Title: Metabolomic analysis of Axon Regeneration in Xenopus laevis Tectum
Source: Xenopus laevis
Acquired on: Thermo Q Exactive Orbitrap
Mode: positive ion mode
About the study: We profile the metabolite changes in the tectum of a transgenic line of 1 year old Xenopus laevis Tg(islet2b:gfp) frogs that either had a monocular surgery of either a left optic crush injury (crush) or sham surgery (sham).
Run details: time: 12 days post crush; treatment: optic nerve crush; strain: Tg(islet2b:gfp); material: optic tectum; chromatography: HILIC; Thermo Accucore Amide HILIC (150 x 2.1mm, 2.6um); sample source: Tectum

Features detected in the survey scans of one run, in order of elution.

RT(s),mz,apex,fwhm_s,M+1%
156,654.396,5.5e5,4,36
156,277.104,5.4e5,7,-
156,613.339,5.4e5,5,-
156,597.338,5.3e5,5,-
156,196.206,5.3e5,4,-
156,340.393,5.2e5,4,-
156,698.422,5.2e5,4,39
156,313.320,5.1e5,4,-
156,119.084,5.1e5,6,-
156,423.274,4.9e5,7,-
156,69.045,4.9e5,7,-
156,195.098,4.8e5,4,-
156,272.294,4.7e5,4,-
156,116.107,4.7e5,6,-
156,132.102,4.7e5,8,-
156,195.122,4.6e5,4,-
156,657.365,4.5e5,4,-
156,210.134,4.4e5,5,-
156,271.274,4.4e5,5,-
156,836.520,4.4e5,4,53
156,416.284,4.4e5,4,-
156,319.114,4.3e5,6,-
156,299.305,4.2e5,4,-
156,132.003,4.1e5,8,-
156,300.289,4.1e5,8,-
156,285.289,3.9e5,4,-
156,522.318,3.9e5,4,-
156,208.117,3.8e5,4,-
156,111.092,3.8e5,4,-
156,402.372,3.8e5,4,-
156,685.391,3.7e5,9,-
156,296.242,3.7e5,5,-
156,97.076,3.7e5,6,-
156,236.150,3.6e5,5,-
156,849.443,3.6e5,5,-
156,342.336,3.6e5,9,-
156,276.268,3.5e5,5,-
156,312.289,3.5e5,4,-
156,313.198,3.4e5,8,-
156,336.273,3.4e5,5,-
156,258.278,3.4e5,4,-
156,752.514,3.3e5,5,-
156,302.283,3.3e5,8,-
156,342.211,3.3e5,4,-
156,195.149,3.3e5,6,-
156,338.260,3.3e5,6,-
156,288.289,3.3e5,4,-
156,115.123,3.2e5,4,-
156,474.290,3.2e5,9,-
156,768.493,3.1e5,7,-
156,250.201,3.1e5,6,-
156,87.164,3.1e5,4,-
156,460.310,3.1e5,6,-
156,371.091,3.0e5,5,-
156,368.288,3.0e5,10,-
156,368.351,3.0e5,6,-
156,270.278,2.9e5,7,-
156,812.520,2.9e5,7,-
156,430.263,2.9e5,5,-
156,134.096,2.9e5,5,-
156,330.199,2.9e5,5,-
156,340.320,2.8e5,5,-
156,82.273,2.7e5,4,-
156,251.185,2.7e5,5,-
156,268.211,2.7e5,5,-
156,233.078,2.7e5,14,-
156,77.381,2.6e5,4,-
156,127.123,2.5e5,6,-
156,144.982,2.5e5,8,-
156,155.117,2.4e5,6,-
156,724.467,2.4e5,10,-
156,214.252,2.4e5,7,-
156,82.053,2.3e5,7,-
156,380.270,2.3e5,9,-
156,606.368,2.3e5,8,-
156,114.128,2.2e5,4,-
156,372.325,2.2e5,6,-
156,193.133,2.2e5,8,-
156,97.040,2.2e5,7,-
156,796.539,2.1e5,4,-
156,680.441,2.1e5,9,-
156,71.082,2.0e5,6,-
156,331.208,2.0e5,7,-
156,358.346,2.0e5,6,-
156,636.415,1.9e5,9,-
156,694.420,1.9e5,4,-
156,518.315,1.9e5,5,-
156,220.205,1.9e5,4,-
156,310.221,1.9e5,4,-
156,742.448,1.8e5,4,-
156,378.242,1.8e5,3,-
156,137.058,1.8e5,10,-
156,67.597,1.7e5,5,-
156,833.469,1.7e5,5,-
156,358.227,1.7e5,5,-
156,72.489,1.6e5,4,-
156,274.170,1.6e5,6,-
156,400.305,1.6e5,10,-
156,650.393,1.5e5,3,-
156,283.174,1.5e5,10,-
